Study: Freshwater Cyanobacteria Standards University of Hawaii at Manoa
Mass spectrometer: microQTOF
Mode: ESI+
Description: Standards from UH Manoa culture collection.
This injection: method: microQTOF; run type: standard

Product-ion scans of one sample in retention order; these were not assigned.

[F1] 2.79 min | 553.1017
mz  relative abundance
153.0690  1616
168.0363  1232
229.0171  904
230.0015  2079
247.0235  7343
248.0117  2566
249.0170  1694
296.0316  1039
307.0844  1367
308.0739  1887
322.0275  1503
384.0160  1954
401.0416  9999
402.0285  4733
403.0310  2057
427.0723  961
487.1180  1831
553.1002  8642

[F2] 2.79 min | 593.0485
mz  relative abundance
242.0208  1062
251.0195  1504
281.0169  659
440.0771  2429
441.0627  835
468.0634  9999
469.0700  2104
470.0617  954
481.0770  1199
495.0875  7460
496.0823  1612
529.0532  6025
530.0568  2114
531.0505  2104
544.0649  3039
545.0568  1033
557.0682  708
593.0526  2044

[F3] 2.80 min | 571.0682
mz  relative abundance
289.0790  781
290.0661  1432
293.0232  587
296.0341  1799
308.0725  2619
309.0788  640
321.0471  710
445.0761  5302
446.0811  3203
447.0790  967
471.0886  1055
473.1082  9999
474.1114  2059
475.1011  871
507.0657  2859
508.0705  1379
509.0712  866
571.0687  1481

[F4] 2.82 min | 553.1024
mz  relative abundance
153.0728  881
229.9985  1176
247.0250  5932
248.0139  2568
249.0177  1097
276.0328  639
290.0641  609
307.0865  1267
308.0704  1376
322.0318  1224
383.0296  669
384.0177  1954
401.0408  9999
402.0326  3674
403.0350  1647
404.0267  760
535.0850  663
553.1015  9691

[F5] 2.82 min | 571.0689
mz  relative abundance
289.0779  1737
290.0631  3066
291.0599  1337
293.0191  1639
296.0297  1706
308.0741  5624
319.0417  1020
321.0458  1246
445.0746  9999
446.0813  6557
447.0824  2206
471.0923  3405
473.1089  9159
474.1133  2612
507.0670  6357
508.0655  1948
509.0671  2364
571.0670  1881

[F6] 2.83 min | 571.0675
mz  relative abundance
290.0641  2719
294.0250  786
308.0746  2386
309.0718  934
321.0379  768
353.0608  925
445.0764  9999
446.0806  7734
447.0789  2109
471.0905  3061
472.0980  870
473.1098  4504
474.1111  962
475.1126  1036
507.0703  5834
508.0709  1572
509.0592  2182
571.0686  3525

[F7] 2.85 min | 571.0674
mz  relative abundance
263.0723  846
266.0538  832
290.0628  3503
291.0652  1110
294.0271  1153
308.0745  4145
309.0819  1533
321.0515  832
445.0757  9999
446.0779  7865
447.0825  3825
471.0930  1460
473.1108  2408
474.1107  876
507.0674  7109
508.0689  2204
509.0682  2438
571.0752  1416

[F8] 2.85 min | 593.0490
mz  relative abundance
230.0408  845
287.0327  778
425.0664  1333
439.0484  822
440.0636  2666
468.0670  9999
470.0544  1244
479.5722  933
494.0626  1155
495.0993  1044
527.6673  867
529.0499  4843
530.0494  1755
531.0391  1888
532.0535  1133
544.0668  1133
591.5328  933
593.0447  1511

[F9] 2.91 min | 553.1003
mz  relative abundance
179.0797  932
214.0164  854
215.0044  815
290.0701  1417
307.0389  1048
308.0754  4621
309.0703  1767
366.0699  1883
367.0484  1146
399.0898  796
445.0675  2485
459.0830  1185
473.0908  951
474.1187  835
521.0738  9999
522.0705  1340
540.6465  815
553.0936  835

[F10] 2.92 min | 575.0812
mz  relative abundance
159.0054  628
205.0061  577
242.0167  645
264.0345  951
265.0408  628
328.0445  1799
425.0583  662
439.0604  594
440.0736  2190
468.0644  9999
469.0688  2411
470.0690  1681
471.0596  832
475.1017  866
495.0887  1086
496.0986  2173
497.0773  1443
575.0809  9267

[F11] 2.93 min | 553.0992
mz  relative abundance
153.0737  2014
196.9817  2568
247.0104  2084
251.0239  2986
251.1855  2014
273.0281  2221
290.0723  2846
307.9186  2291
308.0715  9999
367.9930  2568
408.8524  2430
417.2733  2084
436.0801  2846
445.0746  3056
521.0743  6181
522.0762  4653
550.9519  2361
553.0995  2986

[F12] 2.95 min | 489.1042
mz  relative abundance
156.0294  1006
211.0370  1006
236.0298  1396
262.0657  1039
278.0328  1071
278.2029  1136
290.0591  3020
291.0569  2727
308.0762  4545
309.0776  1330
317.0734  1136
318.0485  1136
337.0749  1850
401.7302  1169
430.1847  1104
445.0722  9999
446.0877  4772
447.0493  1169

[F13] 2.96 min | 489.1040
mz  relative abundance
153.0701  1387
221.0027  1387
236.0250  1350
237.0399  1387
288.0380  1350
290.0637  4123
293.0142  1387
307.0811  2773
308.0768  6352
309.0810  1606
310.0638  1313
317.0768  1313
318.0473  1460
323.0096  1387
337.0739  1788
445.0703  9999
446.0745  1752
447.0763  1861

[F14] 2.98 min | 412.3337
mz  relative abundance
175.0736  172
177.0697  166
199.1526  178
206.0113  203
229.1665  160
230.1624  166
255.1817  196
257.2052  209
266.2039  160
269.2025  264
271.2299  215
283.2117  160
353.2793  160
373.1895  184
393.2029  227
397.3089  172
410.3093  1356
412.3352  9999

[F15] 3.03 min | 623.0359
mz  relative abundance
229.9263  579
269.9395  880
289.9465  1626
290.9326  641
331.9589  2400
351.9647  1167
373.9709  637
393.9696  2440
413.9780  2413
415.9776  941
455.9894  1348
475.9939  972
477.9927  2568
478.9920  592
540.0078  7335
541.0060  1091
558.0162  2135
623.0352  9999

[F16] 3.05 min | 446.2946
mz  relative abundance
202.0235  203
211.1574  158
247.1006  158
253.1594  190
282.0222  253
284.9845  272
301.1332  190
315.1869  203
352.9319  184
363.1115  158
373.9656  171
381.1868  184
388.2677  234
402.0752  177
404.9948  165
410.3195  272
444.2801  247
446.2960  9999

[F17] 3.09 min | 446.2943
mz  relative abundance
159.1179  296
182.1009  269
191.1566  188
195.1252  251
209.1429  188
239.1889  278
244.1834  206
255.2326  188
264.0347  349
288.0596  242
362.0433  224
370.8289  233
402.1647  224
409.3165  349
412.3399  376
412.7801  242
444.2807  457
446.2955  9999

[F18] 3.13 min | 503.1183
mz  relative abundance
180.0937  626
221.0088  532
236.0379  616
262.0740  679
274.0055  501
290.0630  1983
308.0735  4821
310.0700  438
317.0743  1775
345.0724  428
444.7568  511
445.0750  9999
446.0784  2527
447.0763  1242
454.0715  637
471.0911  3120
472.0953  438
503.1136  710

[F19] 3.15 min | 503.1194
mz  relative abundance
236.0282  1372
238.0369  496
266.9949  496
274.9933  482
282.1908  627
290.0650  1883
292.0569  992
293.0142  555
302.0110  715
308.0709  5122
317.0773  1999
318.0775  846
445.0765  9999
446.0795  2832
447.0746  1781
454.0640  1007
471.0873  3110
472.0974  876

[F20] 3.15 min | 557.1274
mz  relative abundance
242.0207  1313
251.0185  1326
280.0453  570
281.0489  782
361.1221  716
378.1726  597
445.0685  782
467.0584  9374
468.0627  2705
469.0531  1021
482.1022  530
483.0251  743
495.0851  2108
496.0790  557
501.0255  650
525.0960  1326
538.1297  637
557.1262  9999

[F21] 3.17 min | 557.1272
mz  relative abundance
242.0167  1960
275.1281  1520
288.9041  1274
301.0226  1323
307.1920  1372
353.1879  1323
385.0422  1471
386.0811  1372
390.1751  1323
440.0775  2942
467.0630  6420
468.0619  4707
495.0855  9999
496.0820  2353
504.6562  1471
525.0900  1765
542.5751  1814
557.1262  4314

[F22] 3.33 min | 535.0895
mz  relative abundance
181.0450  1498
185.1153  1498
207.1198  1550
225.0409  2032
243.8946  1711
245.0807  1658
290.0720  2619
308.0782  3957
333.0620  3957
346.1508  1871
445.0802  5131
446.0739  2246
465.1779  1817
472.1606  1817
473.1063  9999
474.1012  1979
487.0912  2566
535.0949  2085

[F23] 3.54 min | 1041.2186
mz  relative abundance
167.0318  404
308.0764  281
319.0877  282
321.0501  249
367.0926  266
369.0545  633
473.1088  1515
474.1085  324
521.1141  9999
522.1149  2189
523.1093  1127
524.1101  241

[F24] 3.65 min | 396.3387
mz  relative abundance
147.1233  72
202.1684  61
209.1337  77
240.1856  80
241.1943  91
252.8653  80
253.1927  83
255.2122  66
256.1704  77
269.2180  96
270.2336  66
271.2404  91
283.2439  74
302.0963  61
356.0644  66
380.3133  141
394.3185  61
396.3402  9999

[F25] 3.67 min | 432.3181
mz  relative abundance
396.3411  57
432.3179  9999

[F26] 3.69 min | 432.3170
mz  relative abundance
396.3423  70
430.2963  71
432.3176  9999

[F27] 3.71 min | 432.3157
mz  relative abundance
161.1344  52
396.3375  106
430.2893  92
432.3150  9999

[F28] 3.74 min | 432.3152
mz  relative abundance
161.1425  73
163.1636  70
173.1391  70
211.1666  70
237.1427  85
245.2204  70
269.2180  79
275.1493  76
277.1938  76
303.1831  97
312.8261  91
320.0149  76
337.3014  121
349.1935  97
395.3166  73
397.3597  76
430.3091  85
432.3142  9999

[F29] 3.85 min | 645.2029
mz  relative abundance
207.1473  627
266.0063  387
268.0967  360
273.1229  427
283.0722  347
285.1029  414
296.0856  1455
297.0908  1482
299.0903  467
311.0987  1041
312.1187  1041
313.1161  574
325.0634  360
334.0963  9999
335.0977  1789
352.1118  854
489.6678  454
496.1433  828

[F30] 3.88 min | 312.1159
mz  relative abundance
215.0656  207
241.0822  348
242.0857  498
243.0890  481
257.1098  410
268.0914  3449
269.0966  1446
270.1057  243
280.0960  344
281.0986  1927
282.1010  547
285.1060  397
296.0818  1632
297.0919  9999
298.0938  1380
299.0966  256
